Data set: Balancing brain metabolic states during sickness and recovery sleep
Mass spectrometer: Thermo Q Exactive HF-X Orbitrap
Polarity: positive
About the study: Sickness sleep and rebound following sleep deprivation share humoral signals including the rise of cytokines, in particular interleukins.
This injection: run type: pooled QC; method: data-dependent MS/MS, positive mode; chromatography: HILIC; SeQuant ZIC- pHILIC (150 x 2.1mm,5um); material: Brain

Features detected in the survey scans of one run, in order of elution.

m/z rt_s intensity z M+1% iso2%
193.095 112 5.2e5 - - -
116.071 112 4.7e5 - - -
285.293 112 4.3e5 - - -
156.981 113 1.2e6 - - -
86.060 113 1.2e6 - - -
193.998 113 9.1e5 - - -
209.069 113 5.6e5 - - -
168.069 113 4.3e5 - - -
239.142 113 3.6e5 - - -
88.076 113 6.2e6 - - -
224.128 113 3.2e6 1 14 -
176.971 113 1.7e6 - - -
198.007 113 7.3e5 - - -
148.097 113 5.6e5 - - -
210.134 114 4.2e6 1 8 -
250.051 114 3.1e6 1 9 -
257.153 114 1.7e6 1 12 -
130.086 114 1.7e6 - - -
125.036 114 7.9e5 - - -
125.107 114 4.9e5 - - -
198.953 114 4.1e5 - - -
90.091 115 4.2e5 - - -
212.100 116 6.9e5 - - -
213.095 116 5.8e5 - - -
212.089 117 8.3e5 - - -
212.119 117 6.6e5 - - -
156.991 117 4.8e5 - - -
127.112 117 3.7e5 - - -
212.103 117 3.7e5 - - -
234.077 118 3.1e6 - - -
397.271 118 1.0e6 - - -
75.100 118 7.4e5 - - -
88.076 119 6.5e6 - - -
404.373 119 5.3e6 - - -
122.081 119 6.8e5 - - -
212.090 119 6.1e5 - - -
212.071 119 4.7e5 - - -
72.081 119 1.6e6 - - -
96.081 119 1.3e6 - - -
111.092 119 1.3e6 - - -
210.196 119 6.8e5 - - -
212.121 119 5.6e5 - - -
212.212 119 4.5e5 - - -
527.311 119 3.3e5 - - -
149.023 121 5.2e6 - - -
184.170 121 2.5e6 - - -
107.070 121 5.0e5 - - -
329.005 122 4.5e5 - - -
381.297 123 3.0e6 1 22 -
284.305 123 7.5e5 - - -
284.286 123 6.7e5 - - -
284.257 123 5.5e5 - - -
770.666 123 5.2e5 1 60 -
405.376 124 1.3e6 - - -
284.287 124 7.5e5 - - -
284.335 124 4.8e5 - - -
463.145 124 3.4e5 - - -
144.982 125 7.0e6 - - -
119.085 125 3.6e6 - - -
174.149 126 3.6e6 - - -
185.173 126 3.6e5 - - -
202.180 131 6.3e6 - - -
124.059 132 1.8e6 - - -
116.107 133 6.8e6 - - -
157.134 133 5.1e6 1 6 -
141.139 133 4.1e6 - - -
185.165 133 3.3e6 1 8 -
140.126 133 2.6e6 - - -
115.123 133 2.5e6 - - -
135.101 133 2.4e6 - - -
159.149 133 1.5e6 - - -
98.096 133 1.5e6 - - -
184.181 133 1.5e6 - - -
160.133 133 1.3e6 - - -
210.196 133 1.3e6 - - -
212.212 133 1.2e6 - - -
158.118 133 8.2e5 - - -
182.165 133 5.5e5 - - -
70.065 133 5.3e5 - - -
143.154 133 4.5e5 - - -
169.170 133 3.9e5 - - -
237.911 133 3.9e5 - - -
187.180 133 3.1e5 - - -
233.915 135 2.0e6 1 7 99
254.115 137 8.0e5 - - -
226.084 138 6.7e6 - - -
174.149 138 3.0e6 - - -
151.012 139 4.5e5 - - -
194.084 143 3.5e6 - - -
202.184 143 9.7e5 - - -
149.013 145 1.1e6 - - -
124.059 146 1.9e6 - - -
202.175 147 4.3e5 - - -
113.107 148 5.2e6 - - -
202.204 151 3.8e5 - - -
113.107 151 5.7e6 - - -
97.076 151 1.1e6 - - -
573.491 151 3.7e5 - - -
149.023 152 5.3e6 - - -
135.101 152 2.8e6 - - -
